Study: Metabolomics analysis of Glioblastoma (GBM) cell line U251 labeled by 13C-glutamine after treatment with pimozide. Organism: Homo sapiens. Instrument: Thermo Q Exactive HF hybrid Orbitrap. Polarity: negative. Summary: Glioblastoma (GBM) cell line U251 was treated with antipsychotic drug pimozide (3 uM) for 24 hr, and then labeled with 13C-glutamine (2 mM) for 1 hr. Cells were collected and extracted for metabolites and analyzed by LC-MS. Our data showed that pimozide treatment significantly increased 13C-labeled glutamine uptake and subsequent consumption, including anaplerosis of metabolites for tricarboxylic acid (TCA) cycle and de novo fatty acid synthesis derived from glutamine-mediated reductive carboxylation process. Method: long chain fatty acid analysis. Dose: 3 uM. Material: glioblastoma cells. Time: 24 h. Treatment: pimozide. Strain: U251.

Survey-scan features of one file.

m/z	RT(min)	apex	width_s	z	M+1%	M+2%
528.309	5.04	2.7e6	1	1	30	-
500.277	5.04	2.0e6	1	-	-	-
530.324	5.04	1.5e6	1	1	28	-
526.292	5.04	8.5e5	1	-	-	-
478.294	5.04	7.8e5	1	-	-	-
248.960	5.04	2.1e6	0	-	-	-
795.521	5.05	1.3e6	1	1	47	12
745.501	5.05	1.1e6	1	1	42	16
394.922	5.05	8.9e5	1	-	-	-
234.976	5.05	3.3e6	1	-	-	-
218.960	5.05	2.6e6	2	1	5	41
232.976	5.05	2.4e6	2	1	7	-
496.196	5.05	1.8e6	2	1	30	36
248.080	5.05	1.3e6	2	2	36	-
236.972	5.05	1.2e6	1	1	5	13
204.944	5.05	8.3e5	2	-	-	-
249.978	5.05	4.4e6	3	1	9	-
235.963	5.06	4.8e6	4	-	-	-
277.973	5.06	2.1e6	4	1	10	-
291.989	5.06	1.6e6	3	-	-	-
460.222	5.07	3.1e8	36	1	30	5
255.233	5.07	1.4e6	42	-	-	-
253.217	5.07	7.8e5	8	1	20	-
221.947	5.08	2.5e6	6	-	-	-
263.957	5.08	1.4e6	8	1	7	-
281.248	5.09	9.7e5	14	-	-	-
207.931	5.10	7.6e5	11	-	-	-
548.235	5.13	8.8e5	19	1	31	-
252.073	5.18	1.8e6	3	-	-	-
542.222	5.22	1.2e6	23	-	-	-
458.208	5.31	1.1e6	49	1	35	-
330.175	5.33	9.6e5	9	1	27	-
623.118	5.43	7.9e5	3	-	-	-
536.236	5.48	2.0e6	49	1	36	-
522.221	5.48	5.5e6	53	1	34	-
232.109	5.48	2.9e6	47	-	-	-
301.112	5.48	2.8e6	3	1	18	4
389.026	5.48	1.4e6	3	1	23	43
209.086	5.49	6.4e6	3	1	9	4
478.222	5.52	1.2e6	49	-	-	-
477.219	5.56	7.5e6	49	-	-	-
297.219	5.58	1.1e6	10	1	19	-
476.216	5.61	2.3e7	49	-	-	-
263.132	5.66	1.2e6	3	1	13	-
298.943	5.68	1.4e6	3	1	5	-
241.145	5.81	1.7e6	9	-	-	-
329.245	5.82	1.2e7	8	-	-	-
343.261	5.83	7.9e6	8	-	-	-
330.248	5.83	2.2e6	8	1	14	-
344.264	5.83	1.6e6	8	-	-	-
427.228	5.90	1.0e6	11	-	-	-
397.217	5.96	7.4e5	6	1	21	-
253.145	6.00	1.3e6	8	-	-	-
239.060	6.20	1.1e6	8	-	-	-
303.145	6.26	4.8e6	12	1	16	-
209.155	6.28	3.7e6	12	1	14	-
253.145	6.28	1.6e7	12	1	16	2
507.296	6.28	8.2e5	4	1	33	7
315.182	6.42	1.6e6	4	1	18	2
185.082	6.50	1.2e6	6	1	10	1
243.160	6.54	2.9e6	7	1	15	2
334.260	6.68	1.8e6	15	-	-	-
348.276	6.69	1.9e6	15	-	-	-
337.054	6.75	2.9e6	4	1	21	4
309.171	6.81	2.0e6	10	-	-	-
429.081	6.85	2.1e6	4	1	28	6
447.091	6.86	1.1e7	5	1	28	7
401.302	6.90	3.9e6	3	1	24	4
387.287	6.90	3.7e6	3	1	22	3
207.139	6.93	1.2e7	9	1	15	1
445.187	7.16	1.6e7	9	1	27	5
431.172	7.16	1.4e7	9	1	26	5
428.172	7.16	8.6e5	9	1	28	-
273.092	7.16	7.5e5	9	-	-	-
323.150	7.27	1.6e6	10	1	18	-
309.171	7.40	8.0e5	7	-	-	-
293.176	7.42	1.2e7	6	1	19	2
283.111	7.44	1.7e6	3	1	16	2
426.968	7.44	3.3e6	3	1	10	5
411.232	7.46	9.7e5	4	1	20	-
269.122	7.50	7.6e5	4	-	-	-
499.350	7.51	7.4e5	4	-	-	-
420.251	7.53	1.6e7	7	1	25	4
434.267	7.53	1.3e7	7	1	25	4
374.245	7.53	9.3e6	7	1	23	3
437.241	7.53	1.3e6	12	1	25	-
492.181	7.53	9.6e5	12	-	-	-
211.134	7.56	5.7e6	7	1	13	1
237.117	7.65	7.3e5	4	-	-	-
269.122	7.70	9.2e5	4	1	16	6
541.242	7.71	1.1e6	3	1	27	7
431.171	7.74	7.5e5	12	1	26	5
239.129	7.74	4.1e6	7	1	14	1
447.135	7.75	3.5e6	3	1	21	4
291.164	7.75	9.1e5	3	1	16	3
412.319	7.76	2.4e6	5	1	25	4
445.187	7.80	7.7e5	12	-	-	-
195.140	7.88	7.8e5	16	1	13	-
309.171	7.91	1.7e6	7	1	19	2
427.123	7.96	9.9e5	6	1	27	7
395.245	8.02	1.1e6	5	1	25	4
506.190	8.05	7.3e5	7	1	32	-
492.211	8.07	1.0e6	6	1	32	-
416.023	8.08	6.0e6	6	-	-	-
402.007	8.09	7.3e6	6	-	-	-
243.161	8.09	1.5e6	6	1	15	2
541.242	8.13	1.5e6	3	1	26	-
281.176	8.13	7.7e5	6	1	17	-
275.089	8.14	1.8e6	6	1	18	2
194.083	8.22	1.4e6	5	1	11	-
215.166	8.34	8.0e5	5	-	-	-
396.251	8.41	1.0e6	3	1	23	-
293.176	8.44	2.6e6	7	-	-	-
343.213	8.48	1.7e6	5	1	20	3
273.092	8.50	1.6e6	5	1	21	2
346.260	8.52	1.1e6	3	1	20	3
332.245	8.52	1.0e6	3	1	19	-
255.197	8.55	8.0e5	6	1	17	-
586.347	8.58	1.1e6	3	1	32	7
421.156	8.66	8.0e5	4	-	-	-
431.185	8.66	8.4e6	4	1	22	4
448.175	8.66	8.8e5	4	1	37	-
473.219	8.66	7.4e6	5	-	-	-
445.200	8.66	6.1e6	4	1	23	4
459.203	8.67	6.4e6	5	1	28	5
474.222	8.67	2.1e6	5	1	24	-
253.181	8.70	1.1e6	5	-	-	-
601.324	8.74	1.7e6	3	1	33	-
282.099	8.75	8.1e5	6	1	16	-
468.237	8.75	3.6e6	3	1	23	4
415.318	8.77	1.7e6	3	1	25	4
429.334	8.77	1.6e6	3	1	27	4
543.258	8.78	1.1e6	3	1	25	7
512.300	8.82	6.0e6	3	1	27	7
526.315	8.82	4.8e6	3	1	27	7
251.132	8.84	1.1e6	4	1	13	-
540.295	8.88	3.1e6	4	1	27	6
615.317	8.89	9.6e5	3	1	30	8
492.237	9.03	9.5e5	4	1	25	-
567.259	9.05	2.7e6	3	1	29	6
536.300	9.06	1.1e6	3	1	29	-
550.315	9.06	8.9e5	3	1	29	-
536.237	9.07	1.1e6	4	1	33	-
424.248	9.08	1.4e6	3	1	22	4
509.300	9.14	9.5e5	3	1	26	7
512.300	9.15	2.4e7	3	1	26	7
526.315	9.15	2.0e7	3	1	27	7
584.230	9.15	8.6e5	3	1	36	13
297.153	9.15	1.2e6	5	-	-	-
468.237	9.17	3.6e6	4	1	23	4
543.257	9.17	1.4e6	3	1	25	7
243.197	9.17	1.1e6	3	1	16	4
556.327	9.25	9.3e5	3	1	30	7
570.342	9.25	7.5e5	3	1	28	6
536.237	9.26	1.7e6	4	1	34	4
483.319	9.30	7.3e5	3	1	28	5
536.300	9.34	5.5e6	3	1	29	-
550.315	9.34	4.3e6	3	1	30	-
273.092	9.35	9.7e5	4	1	21	-
474.200	9.35	2.7e6	4	1	31	5
519.369	9.36	7.9e5	6	1	36	10
450.263	9.36	1.2e6	3	1	24	-
505.354	9.36	7.7e5	5	-	-	-
492.237	9.38	2.3e6	3	1	25	-
297.153	9.39	2.4e6	4	1	19	4
494.253	9.39	1.0e7	4	1	25	5
398.266	9.39	8.6e6	3	1	23	4
567.259	9.39	5.9e6	2	1	27	-
241.072	9.41	1.6e6	14	-	-	-
241.181	9.42	8.1e5	4	1	15	-
569.274	9.42	1.6e7	4	1	28	7
552.330	9.42	4.5e6	3	1	30	8
538.315	9.43	5.6e6	3	1	30	8
556.327	9.46	5.9e6	3	1	28	6
570.342	9.46	4.6e6	3	1	29	6
249.163	9.51	1.5e6	15	1	14	-
297.153	9.53	3.0e6	5	1	18	-
538.315	9.53	2.4e6	3	1	30	-
552.331	9.53	1.8e6	3	1	32	-
307.159	9.54	2.4e6	3	1	15	10
569.274	9.56	6.1e6	3	1	28	6
315.254	9.59	7.2e5	3	1	20	-
494.253	9.61	7.0e6	4	1	25	-
538.315	9.61	2.6e6	3	1	27	-
552.331	9.61	1.9e6	3	1	29	8
593.274	9.63	9.4e5	3	1	29	-
497.167	9.63	6.3e6	7	1	27	12
277.181	9.63	5.6e6	14	-	-	-
248.582	9.63	3.5e6	7	-	-	-
195.139	9.63	1.0e6	4	1	13	-
249.079	9.64	1.3e6	7	1	6	-
248.080	9.64	1.3e7	7	-	-	-
450.263	9.66	3.6e6	3	1	24	-
278.184	9.66	1.0e6	14	-	-	-
347.151	9.66	7.5e5	14	-	-	-
333.136	9.67	1.1e6	15	1	16	-
243.197	9.67	1.0e6	3	1	16	-
365.073	9.67	4.1e6	3	1	25	9
531.303	9.68	8.6e6	4	1	28	12
265.148	9.68	1.5e8	12	1	14	-
